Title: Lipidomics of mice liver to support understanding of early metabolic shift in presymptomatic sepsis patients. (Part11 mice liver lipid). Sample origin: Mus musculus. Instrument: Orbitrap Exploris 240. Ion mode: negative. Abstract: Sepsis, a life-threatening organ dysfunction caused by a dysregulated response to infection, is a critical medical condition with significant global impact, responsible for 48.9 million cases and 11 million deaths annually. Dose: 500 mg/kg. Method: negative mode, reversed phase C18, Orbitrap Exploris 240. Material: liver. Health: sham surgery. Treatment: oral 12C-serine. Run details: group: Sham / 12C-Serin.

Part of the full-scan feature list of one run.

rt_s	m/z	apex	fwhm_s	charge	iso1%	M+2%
585	803.105	7.7e5	14	1	77	70
585	832.598	4.8e5	18	-	-	-
589	816.554	7.7e5	10	1	47	15
590	880.606	1.8e6	12	1	59	16
594	304.914	6.8e5	15	-	-	-
597	219.845	4.6e5	13	-	-	-
602	766.539	8.6e5	11	1	46	14
604	1028.536	8.9e5	16	1	56	19
605	900.584	5.4e5	14	1	27	-
606	830.591	4.6e7	12	1	49	14
606	820.563	1.2e6	14	1	46	-
606	965.195	1.1e6	9	1	96	88
606	893.155	6.1e5	10	1	85	80
607	966.565	8.3e5	16	1	54	-
608	898.578	3.8e6	14	1	49	-
608	960.549	2.0e6	14	1	53	17
608	202.079	6.8e5	14	-	-	-
608	882.553	6.5e5	14	1	48	17
609	717.527	4.7e5	18	-	-	-
610	206.973	6.6e6	91	-	-	-
612	716.523	1.1e6	17	-	-	-
612	210.950	1.8e6	102	-	-	-
613	856.606	1.5e6	13	1	52	15
613	1025.161	5.2e5	11	1	101	99
615	299.002	7.6e5	38	-	-	-
625	743.139	1.9e6	8	1	68	53
625	965.488	6.0e5	16	1	37	10
625	902.513	1.1e6	15	1	50	16
626	834.526	5.1e6	14	-	-	-
626	896.496	2.9e6	14	-	-	-
626	864.506	7.4e5	14	-	-	-
626	928.513	6.7e5	12	1	46	19
627	297.047	6.2e5	8	1	19	15
628	766.539	6.5e7	12	1	49	13
628	835.529	2.5e6	13	1	27	7
628	897.500	1.4e6	14	-	-	-
628	1043.243	1.3e6	12	1	96	59
628	1025.253	1.6e7	9	1	96	91
628	313.078	3.6e6	9	1	21	14
628	223.028	2.7e6	10	-	-	-
628	202.079	1.2e6	13	1	14	-
628	387.097	1.1e6	8	1	28	18
628	1093.240	6.9e5	13	1	93	-
628	850.500	4.9e5	12	-	-	-
628	1046.240	4.7e5	11	1	44	29
629	239.060	3.1e6	9	-	-	-
629	1017.222	2.1e6	11	1	68	45
629	1015.224	1.7e6	12	1	95	-
629	880.520	4.7e5	14	1	58	33
630	1042.242	1.4e6	12	-	-	-
630	964.484	1.4e6	15	-	-	-
630	1124.171	1.2e6	7	1	89	73
630	1115.142	1.0e6	12	1	108	82
630	1114.140	8.8e5	13	-	-	-
630	1106.110	5.8e5	15	-	-	-
630	898.503	4.7e5	14	-	-	-
632	824.497	6.2e5	16	1	50	-
632	742.539	6.1e5	19	-	-	-
633	1095.216	2.5e6	16	1	104	91
634	792.554	2.4e6	11	1	52	15
638	219.845	5.5e5	153	-	-	-
654	742.539	9.1e6	11	1	45	12
654	810.526	1.0e6	11	1	47	13
655	856.607	5.2e6	12	1	52	16
655	210.950	1.5e6	21	-	-	-
655	493.242	1.0e6	17	1	29	-
655	872.496	5.4e5	11	1	52	17
656	299.002	6.2e5	23	-	-	-
656	924.594	6.1e5	13	1	59	18
658	750.544	4.8e5	11	1	49	14
659	774.544	5.2e5	11	1	49	-
662	249.978	2.3e6	3	1	7	-
662	235.926	1.6e6	3	-	-	-
662	239.949	8.3e5	3	-	-	-
662	225.897	6.9e5	3	-	-	-
702	844.607	5.1e5	14	1	47	14
704	768.554	1.3e6	13	1	46	14
714	750.544	5.6e5	13	1	49	15
722	780.554	5.0e5	13	1	48	13
750	833.610	1.2e6	17	-	-	-
751	1035.230	6.2e5	11	1	86	69
752	832.607	2.3e6	16	-	-	-
765	304.914	8.5e5	174	-	-	-
784	967.194	5.4e5	7	1	54	30
784	965.195	5.8e5	7	-	-	-
786	752.341	5.0e5	6	1	46	108
786	681.512	8.8e5	6	1	41	11
786	753.473	6.1e5	5	1	42	12
786	749.499	5.2e5	6	1	39	-
790	1169.235	6.8e6	4	1	101	93
790	1116.266	1.5e6	5	-	-	-
790	1167.258	1.4e6	5	1	90	-
790	1180.127	9.7e5	6	1	89	68
790	387.097	7.2e5	5	1	35	-
790	1178.126	6.9e5	6	1	90	-
790	926.609	6.6e5	6	1	60	-
790	1219.217	4.5e5	4	1	85	62
791	1099.271	1.6e7	4	1	99	101
791	223.028	5.4e6	4	-	-	-
791	239.060	4.9e6	5	-	-	-
791	1091.241	4.2e6	4	1	74	50
791	1089.242	3.2e6	4	1	102	-
791	202.079	3.2e6	4	1	12	-
791	858.622	3.0e6	5	1	55	15
791	313.078	1.8e6	5	1	25	19
791	1117.265	1.8e6	4	1	101	74
791	240.059	7.4e5	4	-	-	-
791	203.087	7.0e5	4	-	-	-
791	224.027	6.9e5	3	-	-	-
791	1192.157	6.5e5	5	-	-	-
791	225.025	6.0e5	5	-	-	-
791	241.056	5.6e5	3	-	-	-
791	744.554	1.3e6	6	1	45	14
791	297.047	5.4e5	3	-	-	-
792	965.195	4.0e6	4	1	84	83
792	875.145	1.3e6	4	1	88	81
792	1073.167	5.0e5	5	1	54	45
792	1198.188	4.9e5	5	1	100	-
793	1190.157	1.2e6	6	1	69	-
793	1188.159	9.9e5	5	1	95	-
793	707.527	6.2e5	6	1	48	11
793	1079.188	5.1e5	5	1	101	91
793	1183.126	4.8e5	6	-	-	-
793	770.570	6.4e5	9	1	64	-
793	662.573	5.1e5	5	1	47	-
795	493.242	9.5e5	15	1	27	-
795	843.660	7.6e5	5	1	53	15
795	1012.201	4.5e5	5	1	86	59
797	794.570	2.4e6	4	1	52	17
797	817.644	5.8e5	5	1	44	14
803	1025.162	3.2e6	5	1	99	92
803	1011.200	8.6e5	7	1	99	83
803	1139.154	6.1e5	5	1	98	104
805	951.233	6.0e5	3	1	73	63
809	965.195	4.1e6	3	1	95	90
809	1079.188	1.7e6	4	1	101	100
809	875.144	1.6e6	3	1	75	73
809	1001.171	1.2e6	4	1	79	108
809	1028.191	8.1e5	3	1	87	82
809	1024.176	5.1e5	4	-	-	-
812	951.234	3.3e6	3	1	94	74
812	1019.221	1.1e6	4	1	97	79
812	941.205	7.0e5	4	1	88	109
814	965.195	4.3e6	4	1	91	83
814	875.144	1.6e6	4	1	78	-
814	1109.249	1.3e6	3	1	82	82
814	878.143	6.8e5	4	1	45	-
815	1011.200	1.0e6	4	1	89	80
815	1027.161	6.6e5	9	-	-	-
815	778.575	4.5e5	5	1	46	-
816	857.675	1.6e7	5	1	59	18
816	925.662	3.1e6	5	1	69	18
816	202.079	2.4e6	5	1	9	-
816	847.646	8.6e5	5	1	51	48
816	987.632	8.2e5	5	1	41	15
816	1025.162	7.6e5	9	-	-	-
816	915.632	5.4e5	4	1	61	41
816	1061.638	5.0e5	5	1	55	-
816	1173.290	1.7e7	3	1	105	-
816	223.028	6.0e6	3	-	-	-
816	239.060	5.1e6	3	-	-	-
816	1165.260	3.2e6	3	1	80	58
816	313.078	2.7e6	3	1	28	17
816	993.649	1.2e6	5	1	60	13
816	224.027	7.5e5	3	-	-	-
816	203.087	7.0e5	4	-	-	-
816	1273.208	6.4e5	3	1	80	64
816	225.025	6.1e5	3	-	-	-
816	1262.179	5.8e5	5	1	115	-
816	241.056	5.5e5	3	-	-	-
816	1055.620	5.2e5	5	1	55	24
816	1199.289	4.7e5	3	1	98	-
817	1243.256	5.8e6	5	1	115	105
817	1163.261	2.3e6	3	1	112	-
817	1241.277	1.4e6	5	1	113	-
817	1190.280	1.3e6	5	1	105	-
817	297.047	7.0e5	3	-	-	-
817	240.059	6.8e5	3	-	-	-
817	1201.288	6.8e5	3	1	50	41
818	831.659	7.9e6	4	1	55	16
818	899.646	1.5e6	5	1	63	19
818	815.178	1.0e6	4	1	79	61
818	967.634	6.8e5	5	1	55	-
818	821.630	4.9e5	4	1	36	-
818	1115.212	1.1e6	7	1	98	100
818	743.139	7.7e5	4	1	63	72
818	1026.163	7.3e5	9	-	-	-
818	1028.160	4.6e5	6	1	54	23
819	860.638	4.8e5	7	1	54	-
822	683.528	6.7e5	4	1	40	10
825	815.178	1.4e6	3	-	-	-
825	816.179	1.2e6	3	-	-	-
825	593.122	1.2e6	3	1	45	34
825	817.177	1.0e6	3	1	56	26
825	1019.221	8.4e5	4	1	92	82
825	905.228	8.2e5	3	1	86	77
825	639.128	5.0e5	3	1	52	46
825	709.543	5.0e5	5	1	41	9
825	743.139	4.6e5	5	1	75	58
825	1026.162	4.5e5	3	-	-	-
826	242.943	6.7e5	372	-	-	-
826	941.205	5.7e5	4	1	83	108
828	654.560	2.2e6	5	1	65	42
829	664.588	4.0e6	4	1	46	11
829	638.573	1.2e6	4	1	43	10
829	732.576	1.1e6	4	1	43	11
829	628.544	7.1e5	4	1	39	30
829	677.566	6.7e5	4	1	48	14
830	854.672	1.6e6	4	1	57	17
830	844.643	7.6e5	4	1	37	35
830	965.195	6.3e5	3	1	92	89
830	922.659	4.5e5	4	1	61	15
831	828.656	1.1e6	4	1	52	17
831	818.628	4.7e5	4	1	44	41
833	758.591	1.4e6	3	1	50	12
833	690.604	5.2e6	4	1	47	12
833	680.575	2.7e6	4	1	65	40
833	707.594	1.8e6	3	1	43	12
833	703.581	9.8e5	3	1	48	14
834	654.560	1.2e6	4	-	-	-
835	664.588	2.8e6	4	1	44	11
835	1317.275	3.2e6	5	1	122	-
835	1237.280	1.6e6	3	1	120	-
835	239.060	1.6e6	3	-	-	-
835	202.079	1.4e6	4	1	12	-
835	743.139	9.3e5	4	1	73	58
835	965.195	7.8e5	4	1	86	81
835	1057.244	7.1e5	3	1	64	32
835	1055.245	6.4e5	4	1	90	-
835	1328.166	5.9e5	4	1	91	79
836	1247.309	7.9e6	3	1	122	-
836	223.028	2.6e6	3	-	-	-
836	1239.279	2.5e6	4	1	82	63
836	313.078	1.9e6	3	1	24	15
836	845.675	1.4e6	5	1	51	15
836	1115.212	1.3e6	4	1	87	95
836	1264.297	1.2e6	4	1	103	-
836	1315.295	7.6e5	4	1	119	-
836	1025.161	5.5e5	4	1	102	101
836	297.047	4.8e5	3	-	-	-
839	1183.268	6.0e5	3	1	97	92
842	1055.245	6.4e5	4	1	102	96
842	965.195	4.9e5	5	-	-	-
843	743.139	4.7e5	5	-	-	-
846	678.604	1.5e6	4	1	53	12
846	668.575	8.5e5	4	1	65	43
846	695.594	6.4e5	4	1	42	12
847	652.589	5.4e5	4	1	39	12
847	1025.162	4.6e5	6	1	95	96
852	678.604	7.9e5	4	1	46	11
852	1321.328	5.4e6	4	1	129	-
852	1391.296	2.8e6	4	1	109	-
852	223.028	2.2e6	4	-	-	-
852	1313.298	2.0e6	4	1	82	65
852	1311.299	1.2e6	4	1	125	-
852	239.060	1.1e6	4	-	-	-
852	313.078	1.0e6	4	1	21	14
852	1338.317	9.4e5	4	1	112	-
852	202.079	7.5e5	4	1	12	-
852	1389.315	6.8e5	5	1	127	-
852	1402.185	5.9e5	4	1	85	71
852	1412.215	5.6e5	4	1	72	56
853	859.690	2.6e6	5	1	51	15
853	927.678	7.6e5	4	1	48	16
858	1257.287	5.0e5	3	1	111	106
862	682.591	9.8e6	5	1	54	39
862	692.619	2.5e7	4	1	49	12
862	760.607	6.7e6	4	1	47	10
862	709.610	5.9e6	5	1	50	12
862	705.597	3.4e6	4	1	48	13
862	806.596	1.4e6	4	1	55	19
862	202.079	1.3e6	4	1	8	-
862	378.918	5.4e5	238	-	-	-
862	762.581	5.2e5	5	1	57	17
863	666.604	6.0e6	4	1	44	12
864	656.575	2.3e6	4	1	43	35
864	734.591	1.7e6	3	1	51	11
864	679.582	9.0e5	4	1	53	-
867	1395.347	2.8e6	4	1	134	-
867	223.028	1.6e6	4	-	-	-
867	1465.317	1.4e6	4	1	121	-
867	239.060	7.6e5	4	-	-	-
867	1412.334	7.3e5	4	1	101	-
867	1385.318	6.8e5	4	1	132	-
867	313.078	4.5e5	4	1	20	14
879	670.591	4.7e5	5	1	43	33
879	680.620	1.0e6	4	1	44	12
880	1470.367	2.3e6	3	1	110	92
880	1469.366	1.5e6	3	-	-	-
880	223.028	1.1e6	3	-	-	-
880	1461.336	8.2e5	3	1	82	68
880	1460.337	5.5e5	3	-	-	-
893	223.028	5.7e5	4	-	-	-
893	694.635	2.0e6	4	1	45	13
893	684.606	9.1e5	4	1	48	36
893	711.625	5.6e5	5	1	47	13
904	223.028	4.8e5	4	-	-	-
910	1421.949	5.2e5	5	1	90	41
913	1447.965	2.0e6	5	1	88	43
913	1469.947	6.4e5	4	1	93	42
926	1449.980	6.3e5	5	1	93	45
1256	238.932	4.9e5	280	-	-	-
1258	306.919	6.1e5	249	-	-	-
1259	578.869	6.0e5	78	1	14	40
1259	442.894	5.1e5	108	-	-	-
1259	646.856	5.8e5	24	-	-	-
1259	510.881	5.3e5	96	-	-	-
1259	714.843	4.5e5	8	1	16	38
1260	235.926	6.1e5	9	-	-	-
1261	248.960	2.8e6	27	1	6	-
1261	452.922	2.4e6	7	1	8	4
1261	588.897	2.3e6	7	1	11	4
1261	520.910	2.2e6	7	1	12	5
1261	384.935	2.1e6	7	1	8	-
1261	656.885	1.5e6	6	1	15	5
1261	202.079	1.2e6	10	1	14	-
1261	724.872	1.2e6	6	1	16	-
1261	792.859	9.5e5	5	1	15	-
1261	294.953	8.5e5	9	1	22	-
1261	860.847	6.6e5	5	1	13	-
1261	566.903	5.2e5	6	1	26	14
1261	808.834	4.8e5	5	1	32	20
1261	928.834	4.7e5	5	-	-	-
1261	702.878	4.5e5	5	1	21	22
1261	634.890	4.5e5	7	1	33	22
1261	316.948	3.0e6	7	1	6	3
1261	362.941	1.4e6	8	1	20	16
1261	604.871	6.8e5	6	-	-	-
1261	740.846	6.6e5	5	-	-	-
1261	672.858	5.9e5	5	-	-	-
1261	536.884	5.8e5	6	-	-	-
1261	718.854	5.0e5	5	1	24	15
1261	498.915	4.6e5	7	-	-	-
1261	430.928	4.5e5	7	1	27	19
1262	226.966	9.6e5	11	1	13	16
1262	582.880	6.6e5	7	1	14	-
1262	650.867	6.2e5	7	1	16	11
1262	514.893	5.9e5	7	-	-	-
1263	378.918	6.7e5	10	-	-	-
1269	249.978	9.8e5	3	1	7	-
1269	239.949	4.5e5	3	-	-	-
1281	235.926	6.4e5	4	1	6	-
1281	249.978	6.0e5	4	-	-	-
1281	225.897	5.3e5	5	-	-	-
1281	239.949	4.9e5	5	-	-	-
1283	215.868	5.0e5	9	-	-	-
1295	249.978	1.1e6	3	1	8	-
1295	235.926	9.3e5	3	-	-	-
1295	239.949	6.4e5	3	-	-	-
1295	225.897	5.5e5	3	-	-	-
